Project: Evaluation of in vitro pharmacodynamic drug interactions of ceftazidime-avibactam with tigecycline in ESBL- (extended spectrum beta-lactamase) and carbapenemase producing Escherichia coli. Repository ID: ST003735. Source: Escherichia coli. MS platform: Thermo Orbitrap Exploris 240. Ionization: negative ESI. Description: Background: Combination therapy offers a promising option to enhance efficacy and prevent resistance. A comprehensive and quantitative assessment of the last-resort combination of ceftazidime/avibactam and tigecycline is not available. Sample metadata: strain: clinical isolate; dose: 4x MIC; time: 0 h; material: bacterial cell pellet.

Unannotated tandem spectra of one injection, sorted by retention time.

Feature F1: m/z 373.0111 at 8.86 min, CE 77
m/z:59.014 h:95
m/z:127.002 h:100
m/z:141.017 h:67

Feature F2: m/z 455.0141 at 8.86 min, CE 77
m/z:59.014 h:88
m/z:127.001 h:96
m/z:141.017 h:100
m/z:209.005 h:4

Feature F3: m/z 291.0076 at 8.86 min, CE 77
m/z:59.014 h:100
m/z:127.001 h:63
m/z:141.017 h:29

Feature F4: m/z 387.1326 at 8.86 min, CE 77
m/z:59.014 h:95
m/z:141.017 h:100

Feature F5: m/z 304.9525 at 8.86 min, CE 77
m/z:59.014 h:100
m/z:141.017 h:53

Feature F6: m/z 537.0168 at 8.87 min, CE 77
m/z:59.014 h:67
m/z:127.001 h:75
m/z:141.017 h:100
m/z:209.005 h:5
m/z:223.020 h:4

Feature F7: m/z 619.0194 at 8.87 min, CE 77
m/z:127.001 h:64
m/z:141.017 h:100
m/z:209.004 h:6
m/z:223.020 h:7

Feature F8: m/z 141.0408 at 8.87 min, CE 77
m/z:59.014 h:100

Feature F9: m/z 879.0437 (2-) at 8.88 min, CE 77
m/z:223.020 h:74
m/z:305.023 h:100
m/z:387.026 h:31

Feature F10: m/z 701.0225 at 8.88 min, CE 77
m/z:127.001 h:54
m/z:141.017 h:100
m/z:209.005 h:7
m/z:223.020 h:10
m/z:291.008 h:5
m/z:305.023 h:4

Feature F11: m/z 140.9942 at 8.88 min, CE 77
m/z:59.014 h:100

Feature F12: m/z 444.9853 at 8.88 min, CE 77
m/z:59.014 h:22
m/z:87.920 h:4
m/z:116.973 h:100
m/z:141.017 h:16
m/z:314.040 h:4

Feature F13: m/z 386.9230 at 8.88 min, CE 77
m/z:59.014 h:96
m/z:141.017 h:100

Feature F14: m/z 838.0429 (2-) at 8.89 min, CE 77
m/z:185.645 h:20
m/z:188.919 h:19
m/z:223.020 h:53
m/z:249.292 h:18
m/z:298.315 h:16
m/z:298.423 h:20
m/z:305.022 h:100
m/z:387.028 h:25
m/z:686.300 h:19
m/z:714.085 h:19
m/z:858.031 h:18
m/z:1014.410 h:18

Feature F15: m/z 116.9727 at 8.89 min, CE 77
m/z:59.014 h:100
m/z:109.974 h:12
m/z:116.973 h:19

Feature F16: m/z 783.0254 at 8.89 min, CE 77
m/z:127.002 h:44
m/z:141.017 h:100
m/z:209.005 h:7
m/z:223.020 h:12
m/z:291.008 h:8
m/z:305.024 h:8

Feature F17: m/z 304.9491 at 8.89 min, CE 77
m/z:59.014 h:100
m/z:141.017 h:53

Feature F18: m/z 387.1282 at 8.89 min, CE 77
m/z:59.014 h:92
m/z:141.017 h:100

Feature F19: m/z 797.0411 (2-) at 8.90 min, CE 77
m/z:223.020 h:88
m/z:305.023 h:100
m/z:387.026 h:19

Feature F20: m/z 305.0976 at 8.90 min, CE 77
m/z:59.014 h:100
m/z:141.017 h:55

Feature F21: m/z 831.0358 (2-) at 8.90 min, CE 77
m/z:223.019 h:87
m/z:305.024 h:100
m/z:1386.407 h:54

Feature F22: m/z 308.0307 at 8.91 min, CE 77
m/z:59.014 h:100
m/z:60.017 h:46
m/z:61.989 h:55
m/z:221.763 h:28
m/z:243.110 h:25

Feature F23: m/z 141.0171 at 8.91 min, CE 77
m/z:59.014 h:100

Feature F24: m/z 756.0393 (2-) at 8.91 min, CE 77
m/z:155.944 h:73
m/z:266.828 h:81
m/z:309.038 h:77
m/z:385.736 h:79
m/z:437.093 h:92
m/z:669.993 h:84
m/z:1020.181 h:100
m/z:1236.827 h:89

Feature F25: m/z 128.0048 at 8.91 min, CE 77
m/z:41.016 h:5
m/z:44.998 h:100
m/z:45.993 h:40
m/z:46.002 h:44
m/z:59.014 h:24
m/z:60.017 h:59

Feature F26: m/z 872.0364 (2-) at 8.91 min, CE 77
m/z:190.218 h:54
m/z:223.020 h:75
m/z:305.026 h:100
m/z:501.845 h:41

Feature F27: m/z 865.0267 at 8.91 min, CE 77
m/z:127.001 h:39
m/z:141.017 h:100
m/z:209.004 h:7
m/z:223.020 h:16
m/z:291.007 h:9
m/z:305.023 h:12

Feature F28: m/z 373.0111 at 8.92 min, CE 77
m/z:59.014 h:95
m/z:127.001 h:100
m/z:141.017 h:73

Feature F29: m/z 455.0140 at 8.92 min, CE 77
m/z:59.014 h:92
m/z:127.001 h:92
m/z:141.017 h:100
m/z:209.004 h:4

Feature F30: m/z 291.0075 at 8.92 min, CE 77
m/z:59.014 h:100
m/z:127.001 h:63
m/z:141.017 h:30
